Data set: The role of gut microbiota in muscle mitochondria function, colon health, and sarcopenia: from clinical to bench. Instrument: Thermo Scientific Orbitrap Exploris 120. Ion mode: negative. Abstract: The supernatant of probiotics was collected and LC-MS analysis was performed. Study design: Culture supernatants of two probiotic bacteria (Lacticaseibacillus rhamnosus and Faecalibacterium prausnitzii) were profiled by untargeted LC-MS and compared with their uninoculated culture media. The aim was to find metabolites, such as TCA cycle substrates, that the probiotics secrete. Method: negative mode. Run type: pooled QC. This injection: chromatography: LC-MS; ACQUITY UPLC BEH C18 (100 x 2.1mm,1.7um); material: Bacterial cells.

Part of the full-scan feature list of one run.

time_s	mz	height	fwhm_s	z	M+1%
92	337.1	3.2e5	4	-	-
92	1014.0	2.9e5	5	-	-
92	498.3	2.8e5	7	-	-
92	840.7	2.6e5	5	-	-
92	942.5	2.6e5	3	-	-
92	983.3	2.5e5	8	-	-
92	947.4	2.1e5	4	-	-
92	785.6	2.1e5	3	-	-
92	984.0	1.9e5	7	-	-
93	981.3	4.9e5	8	-	-
93	836.7	4.2e5	4	-	-
93	947.0	3.0e5	3	-	-
93	872.0	2.8e5	7	-	-
93	873.3	2.6e5	7	-	-
93	1105.0	2.1e5	3	-	-
93	1050.7	1.9e5	4	-	-
93	1052.7	1.9e5	4	-	-
93	800.0	1.6e5	5	-	-
93	925.0	1.5e5	7	-	-
93	767.3	1.5e5	7	-	-
93	928.3	1.4e5	7	-	-
94	335.1	8.8e5	7	-	-
94	945.0	4.8e5	6	1	49
94	837.3	4.6e5	8	-	-
94	978.7	4.3e5	7	-	-
94	943.0	3.7e5	7	-	-
94	982.0	3.5e5	9	-	-
94	839.0	2.9e5	7	-	-
94	696.7	2.7e5	8	-	-
94	694.0	2.5e5	7	-	-
94	499.0	2.4e5	7	-	-
94	499.7	1.8e5	7	-	-
94	642.3	1.8e5	3	-	-
94	932.2	1.7e5	9	-	-
94	871.3	1.7e5	7	-	-
94	976.7	1.5e5	6	-	-
94	366.1	1.4e5	4	-	-
94	892.9	1.3e5	3	-	-
94	1183.0	1.2e5	4	-	-
94	877.2	7.7e4	3	-	-
94	944.5	4.7e5	5	-	-
94	265.1	3.9e5	8	-	-
94	695.3	3.2e5	7	-	-
94	946.5	3.2e5	5	-	-
94	917.0	2.0e5	5	-	-
94	785.7	1.6e5	3	-	-
94	835.6	1.4e5	5	-	-
94	424.1	1.4e5	5	-	-
94	553.3	1.2e5	5	-	-
94	1172.3	9.9e4	5	-	-
95	1052.0	3.6e5	5	-	-
95	783.0	2.7e5	6	-	-
95	890.5	2.4e5	4	1	82
95	892.5	2.1e5	4	-	-
95	679.0	1.0e5	3	-	-
96	840.0	3.0e5	9	-	-
96	1144.8	1.4e5	5	-	-
96	946.0	4.6e5	7	-	-
96	943.6	3.1e5	8	-	-
96	1050.0	2.8e5	10	-	-
96	784.3	2.4e5	5	-	-
96	930.3	1.4e5	7	-	-
96	889.0	1.2e5	6	-	-
97	212.1	6.6e5	7	-	-
97	838.0	5.7e5	7	-	-
97	944.0	4.5e5	4	-	-
97	945.0	4.4e5	3	-	-
97	945.5	4.2e5	7	-	-
97	102.0	2.8e5	11	-	-
97	1018.0	2.8e5	6	-	-
97	872.7	2.5e5	6	-	-
97	978.0	2.4e5	8	-	-
97	875.3	1.9e5	6	-	-
97	947.5	1.5e5	4	-	-
97	893.0	1.4e5	5	-	-
97	1017.7	1.2e5	5	-	-
97	803.3	1.1e5	5	-	-
98	836.0	4.3e5	7	-	-
98	838.7	4.2e5	5	-	-
98	1016.0	3.9e5	7	-	-
98	356.2	3.8e5	3	-	-
98	944.6	3.5e5	4	-	-
98	982.7	3.3e5	10	-	-
98	165.1	2.9e5	14	-	-
98	1050.7	2.7e5	3	-	-
98	693.3	2.6e5	7	-	-
98	1014.0	2.4e5	3	-	-
98	783.7	2.4e5	6	-	-
98	891.0	2.2e5	7	-	-
98	1104.0	2.0e5	7	-	-
98	932.8	1.6e5	7	-	-
98	877.8	1.2e5	4	-	-
98	878.3	1.0e5	3	-	-
98	235.0	1.8e6	5	-	-
98	247.0	1.6e6	4	-	-
98	128.0	9.9e5	10	-	-
98	248.1	8.8e5	7	-	-
98	220.1	6.9e5	3	-	-
98	125.0	6.2e5	3	-	-
98	367.9	5.9e5	3	-	-
98	274.1	5.8e5	11	-	-
98	316.1	5.4e5	4	-	-
98	150.1	4.7e5	3	-	-
98	282.1	4.2e5	5	-	-
98	246.1	4.0e5	3	-	-
98	255.1	3.5e5	3	-	-
98	170.1	2.6e5	7	-	-
98	948.1	2.6e5	5	-	-
98	1052.7	2.5e5	3	1	44
98	210.1	2.4e5	3	-	-
98	1017.3	2.3e5	7	-	-
98	299.2	2.3e5	4	-	-
98	1106.0	2.2e5	3	-	-
98	782.3	2.2e5	3	-	-
98	1020.0	1.6e5	5	-	-
98	552.0	1.0e5	6	-	-
99	213.1	1.8e6	3	-	-
99	293.1	1.5e6	3	-	-
99	307.1	1.4e6	3	-	-
99	260.1	1.3e6	8	-	-
99	223.0	1.2e6	5	-	-
99	340.2	1.0e6	3	-	-
99	182.0	1.0e6	3	-	-
99	264.0	9.2e5	3	-	-
99	451.3	8.4e5	7	1	31
99	272.2	7.2e5	2	-	-
99	183.0	6.9e5	3	-	-
99	301.2	6.4e5	3	-	-
99	312.2	6.2e5	3	-	-
99	276.1	6.1e5	7	-	-
99	226.1	6.0e5	5	-	-
99	333.1	5.8e5	3	-	-
99	329.1	5.7e5	3	-	-
99	300.2	5.1e5	3	-	-
99	398.2	4.7e5	3	-	-
99	331.2	4.6e5	3	-	-
99	300.0	4.2e5	3	-	-
99	200.1	4.2e5	4	-	-
99	374.2	4.0e5	4	-	-
99	469.2	3.9e5	6	-	-
99	225.0	3.5e5	5	-	-
99	253.1	3.5e5	3	-	-
99	239.1	3.4e5	5	-	-
99	368.2	3.4e5	5	-	-
99	268.1	2.8e5	5	-	-
99	323.1	2.7e5	7	-	-
99	401.1	2.6e5	3	-	-
99	267.1	2.4e5	4	-	-
99	338.2	1.6e5	4	-	-
99	457.1	1.6e5	5	-	-
99	150.9	1.5e5	3	-	-
100	290.1	2.2e6	3	-	-
100	201.1	2.1e6	3	-	-
100	157.0	1.9e6	4	-	-
100	324.1	1.7e6	5	-	-
100	335.1	1.3e6	3	-	-
100	348.0	1.1e6	4	1	12
100	275.1	1.1e6	3	-	-
100	99.0	1.0e6	7	-	-
100	214.1	9.9e5	5	-	-
100	191.0	8.4e5	7	-	-
100	232.1	7.9e5	9	-	-
100	345.1	6.8e5	4	-	-
100	294.1	5.8e5	5	-	-
100	231.1	5.0e5	5	-	-
100	362.2	4.4e5	7	-	-
100	491.3	4.0e5	5	-	-
100	218.1	3.9e5	3	-	-
100	126.0	3.3e5	9	-	-
100	391.1	2.7e5	3	-	-
100	437.3	2.4e5	9	-	-
100	347.1	2.3e5	4	-	-
100	381.2	1.5e5	7	-	-
100	138.0	1.8e6	3	-	-
100	117.0	1.8e6	3	-	-
100	169.0	9.5e5	4	-	-
100	110.0	7.9e5	3	-	-
100	180.0	7.8e5	5	-	-
100	511.3	3.5e5	3	-	-
100	145.0	3.2e5	8	-	-
101	137.0	2.1e6	3	-	-
101	121.0	1.9e5	6	-	-
101	127.0	1.5e5	5	-	-
101	357.2	1.1e5	7	-	-
102	153.0	6.9e5	3	-	-
102	440.2	5.3e5	3	1	24
102	455.3	4.1e5	7	-	-
102	393.1	3.2e5	7	-	-
102	198.0	1.6e6	4	-	-
102	288.1	1.2e6	3	-	-
102	230.1	1.1e6	7	-	-
102	367.2	7.3e5	3	-	-
102	272.1	6.7e5	13	-	-
102	219.0	3.4e5	9	-	-
102	122.0	2.4e5	3	-	-
102	124.0	2.2e5	7	-	-
102	94.0	1.8e5	5	-	-
103	256.1	5.9e5	5	-	-
103	386.2	4.7e5	7	1	37
103	400.2	3.2e5	7	-	-
